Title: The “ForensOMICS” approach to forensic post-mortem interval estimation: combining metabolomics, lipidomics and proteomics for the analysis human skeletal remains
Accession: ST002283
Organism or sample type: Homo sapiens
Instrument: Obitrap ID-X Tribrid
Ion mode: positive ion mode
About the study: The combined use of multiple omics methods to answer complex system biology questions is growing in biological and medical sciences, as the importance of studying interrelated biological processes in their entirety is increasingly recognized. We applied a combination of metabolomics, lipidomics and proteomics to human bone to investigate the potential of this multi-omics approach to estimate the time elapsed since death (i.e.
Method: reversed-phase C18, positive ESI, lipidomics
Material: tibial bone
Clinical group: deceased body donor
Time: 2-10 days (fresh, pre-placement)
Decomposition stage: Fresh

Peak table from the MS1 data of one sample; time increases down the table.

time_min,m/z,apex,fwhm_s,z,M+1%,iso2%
8.87,668.9856,6.7e5,11,-,-,-
8.87,757.0377,6.6e5,11,-,-,-
8.87,747.6156,6.1e5,3,-,-,-
8.87,539.3857,5.7e5,4,-,-,-
8.88,565.5682,1.4e6,4,1,36,-
8.88,962.8384,1.2e6,11,1,68,-
8.88,926.7591,1.2e6,9,-,-,-
8.88,972.7389,7.7e5,3,1,75,-
8.88,829.6540,6.6e5,8,-,-,-
8.89,651.4575,6.8e5,16,-,-,-
8.89,753.9754,5.7e5,3,-,-,-
8.90,744.5854,1.8e6,14,-,-,-
8.90,742.6201,1.5e6,11,1,53,-
8.90,808.7040,6.6e5,7,-,-,-
8.91,743.5818,2.3e6,8,-,-,-
8.91,756.6319,1.6e6,11,1,51,-
8.91,898.7215,7.3e5,13,-,-,-
8.91,906.7011,6.3e5,9,-,-,-
8.92,539.0512,8.0e5,31,-,-,-
8.92,536.4054,6.8e5,6,-,-,-
8.93,826.7123,1.2e6,8,1,47,-
8.93,598.0877,8.0e5,9,-,-,-
8.93,745.5920,7.1e5,26,-,-,-
8.93,910.1260,5.7e5,6,-,-,-
8.93,859.1057,5.6e5,7,-,-,-
8.93,769.5970,3.0e6,9,1,60,23
8.93,964.7168,1.9e6,15,-,-,-
8.93,802.6581,1.6e6,10,1,66,-
8.93,827.6386,1.5e6,13,1,53,-
8.93,753.4735,9.8e5,27,-,-,-
8.93,831.6913,7.5e5,6,-,-,-
8.93,646.9723,7.2e5,7,-,-,-
8.94,956.7681,1.4e6,10,-,-,-
8.94,696.5795,1.2e6,14,1,52,-
8.94,636.4479,1.1e6,22,-,-,-
8.94,773.5916,1.1e6,3,-,-,-
8.94,897.6802,6.9e5,17,-,-,-
8.94,584.4389,5.7e5,6,-,-,-
8.95,727.6299,5.9e5,3,-,-,-
8.96,554.0611,1.0e6,12,-,-,-
8.96,621.3950,8.3e5,9,-,-,-
8.96,834.7196,7.5e5,15,-,-,-
8.96,534.3890,6.9e5,7,-,-,-
8.96,845.7092,6.6e5,11,-,-,-
8.96,932.1402,6.3e5,6,-,-,-
8.97,835.6703,3.1e6,5,1,61,-
8.97,1005.7791,6.7e5,10,-,-,-
8.99,847.6870,3.5e6,5,-,-,-
8.99,884.7561,1.4e6,12,1,48,-
8.99,923.6945,1.3e6,20,-,-,-
8.99,744.6367,1.1e6,5,1,66,-
8.99,853.6540,9.0e5,17,-,-,-
8.99,722.5953,8.8e5,17,-,-,-
8.99,758.2242,8.7e5,5,1,71,-
8.99,1008.8049,8.4e5,23,-,-,-
9.00,524.3760,7.6e5,20,-,-,-
9.00,442.3391,6.9e5,14,-,-,-
9.00,597.7533,5.9e5,6,-,-,-
9.02,710.5952,3.5e6,10,1,53,-
9.02,910.7728,2.4e6,15,1,63,-
9.02,809.6557,2.1e6,3,-,-,-
9.02,568.7366,8.3e5,25,-,-,-
9.02,607.7656,6.8e5,18,-,-,-
9.02,743.6243,6.7e5,4,-,-,-
9.02,508.3278,6.4e5,3,-,-,-
9.02,810.6494,6.3e5,4,-,-,-
9.02,612.4286,6.1e5,5,-,-,-
9.02,656.5330,6.0e5,7,-,-,-
9.02,578.4146,5.9e5,4,-,-,-
9.03,728.6419,1.8e6,5,1,47,-
9.03,795.6128,1.3e6,9,-,-,-
9.03,775.6071,9.1e5,3,-,-,-
9.04,737.6147,1.7e6,10,-,-,-
9.04,852.6930,1.5e6,7,-,-,-
9.04,761.5915,1.3e6,5,-,-,-
9.04,929.7635,1.3e6,6,-,-,-
9.04,616.9617,6.9e5,16,-,-,-
9.04,593.0902,6.1e5,5,-,-,-
9.04,976.7425,5.8e5,6,1,94,-
9.05,828.6774,5.7e5,6,-,-,-
9.06,855.7459,2.3e6,7,-,-,-
9.06,741.6451,1.5e6,5,-,-,-
9.06,762.6275,1.5e6,11,-,-,-
9.06,773.5917,1.1e6,4,-,-,-
9.06,968.7566,1.0e6,23,-,-,-
9.06,651.1226,7.9e5,4,-,-,-
9.06,958.7368,6.1e5,16,-,-,-
9.07,799.6076,9.0e5,7,1,74,-
9.07,760.6165,7.7e5,5,-,-,-
9.07,997.7806,6.7e5,6,-,-,-
9.07,1082.8069,6.5e5,15,-,-,-
9.08,736.6111,3.5e6,11,-,-,-
9.08,988.7823,2.9e6,48,-,-,-
9.08,914.7634,2.1e6,17,1,45,-
9.08,882.7659,1.6e6,5,-,-,-
9.08,963.8439,7.0e5,6,-,-,-
9.08,795.6919,6.8e5,3,-,-,-
9.08,888.7342,5.8e5,6,-,-,-
9.09,583.0775,7.9e5,19,-,-,-
9.09,558.4187,6.0e5,10,-,-,-
9.10,442.3392,6.0e5,7,-,-,-
9.11,865.7335,6.2e5,12,-,-,-
9.12,568.4026,1.0e6,7,-,-,-
9.12,785.6282,9.1e5,17,-,-,-
9.12,597.7530,7.7e5,5,-,-,-
9.12,839.7142,6.5e5,5,-,-,-
9.12,744.6373,6.2e5,3,-,-,-
9.12,982.7918,1.7e6,23,1,67,-
9.12,800.5623,1.7e6,9,-,-,-
9.12,883.7454,1.1e6,12,-,-,-
9.12,1014.7986,9.8e5,36,1,75,-
9.12,815.6317,8.5e5,11,-,-,-
9.12,931.7421,8.3e5,3,-,-,-
9.12,687.9357,8.2e5,10,-,-,-
9.12,990.1809,7.8e5,2,-,-,-
9.12,909.6245,7.5e5,15,2,94,-
9.12,469.3628,6.7e5,10,-,-,-
9.12,469.3948,6.4e5,7,-,-,-
9.12,999.7995,6.3e5,6,-,-,-
9.12,931.6367,6.1e5,6,-,-,-
9.12,628.4647,6.1e5,9,-,-,-
9.13,928.7622,3.7e6,26,-,-,-
9.13,750.6264,2.8e6,7,1,39,-
9.13,854.7086,2.8e6,13,1,58,-
9.13,936.7897,2.8e6,10,1,43,-
9.13,880.1156,2.6e6,13,-,-,-
9.13,724.6108,2.3e6,9,-,-,-
9.13,816.6757,2.2e6,11,1,54,-
9.13,843.5854,1.9e6,9,-,-,-
9.13,989.7862,1.5e6,29,-,-,-
9.13,662.5739,1.5e6,6,1,45,-
9.13,923.6398,1.5e6,27,1,63,-
9.13,865.5982,1.4e6,12,-,-,-
9.13,957.7863,1.2e6,15,-,-,-
9.13,888.1131,1.1e6,14,-,-,-
9.13,584.4384,1.0e6,4,-,-,-
9.13,946.1553,1.0e6,13,-,-,-
9.13,968.1680,9.9e5,23,-,-,-
9.13,763.6302,9.7e5,10,-,-,-
9.13,735.0254,8.4e5,14,-,-,-
9.13,709.9488,8.2e5,9,-,-,-
9.13,775.6080,7.6e5,4,-,-,-
9.13,1170.8589,7.3e5,21,-,-,-
9.13,731.9626,6.6e5,7,-,-,-
9.13,439.3840,6.5e5,15,-,-,-
9.13,757.0378,6.5e5,8,-,-,-
9.13,798.0015,6.1e5,8,-,-,-
9.13,596.5113,5.9e5,5,-,-,-
9.14,577.5206,3.3e6,6,1,42,-
9.14,617.5134,2.2e6,5,1,42,-
9.14,819.5125,1.0e6,4,-,-,-
9.14,954.8243,9.2e5,6,-,-,-
9.14,743.5817,7.3e5,8,-,-,-
9.14,491.8777,7.0e5,3,-,-,-
9.14,672.5274,6.2e5,4,-,-,-
9.14,496.3865,5.7e5,7,-,-,-
9.15,798.6811,3.6e6,16,1,45,-
9.15,548.5055,2.3e6,4,1,44,-
9.15,882.7386,9.9e5,18,-,-,-
9.15,539.0511,6.4e5,7,-,-,-
9.15,651.4573,6.0e5,8,-,-,-
9.16,979.7607,6.3e5,16,-,-,-
9.16,593.0908,5.5e5,4,-,-,-
9.17,713.0117,7.6e5,8,-,-,-
9.17,583.4123,6.2e5,4,-,-,-
9.18,842.7036,1.9e6,14,1,53,-
9.18,783.6894,1.6e6,12,-,-,-
9.18,759.6129,1.6e6,12,-,-,-
9.18,666.6048,1.5e6,5,1,48,-
9.18,756.6662,1.3e6,6,-,-,-
9.18,775.9884,1.0e6,20,-,-,-
9.18,833.6403,8.6e5,34,-,-,-
9.18,557.4461,8.0e5,28,-,-,-
9.18,788.6455,7.7e5,7,-,-,-
9.18,841.5251,6.5e5,3,-,-,-
9.19,643.5289,3.0e6,6,1,36,-
9.20,837.0927,8.7e5,21,-,-,-
9.20,996.7981,7.9e5,14,1,90,-
9.20,933.7161,5.6e5,5,-,-,-
9.21,840.6930,3.2e6,12,1,58,-
9.21,809.7034,1.6e6,6,-,-,-
9.21,880.7220,1.5e6,14,-,-,-
9.21,621.5470,9.9e5,5,-,-,-
9.22,1185.8508,1.5e6,12,-,-,-
9.22,952.7343,9.2e5,24,-,-,-
9.22,978.7584,7.1e5,12,-,-,-
9.22,990.1831,6.5e5,5,-,-,-
9.22,509.3852,5.9e5,4,-,-,-
9.22,729.5949,5.8e5,3,-,-,-
9.22,452.3602,5.7e5,4,-,-,-
9.23,815.6998,1.7e6,5,1,49,-
9.23,698.6100,1.2e6,5,-,-,-
9.24,1082.8070,7.0e5,28,-,-,-
9.24,954.8236,8.1e5,2,-,-,-
9.24,1126.8329,7.1e5,30,-,-,-
9.25,776.6421,3.3e6,5,1,44,-
9.25,789.6860,1.6e6,6,1,59,-
9.26,943.7245,1.8e6,19,-,-,-
9.26,664.5893,7.0e5,6,-,-,-
9.27,969.8159,2.1e6,19,-,-,-
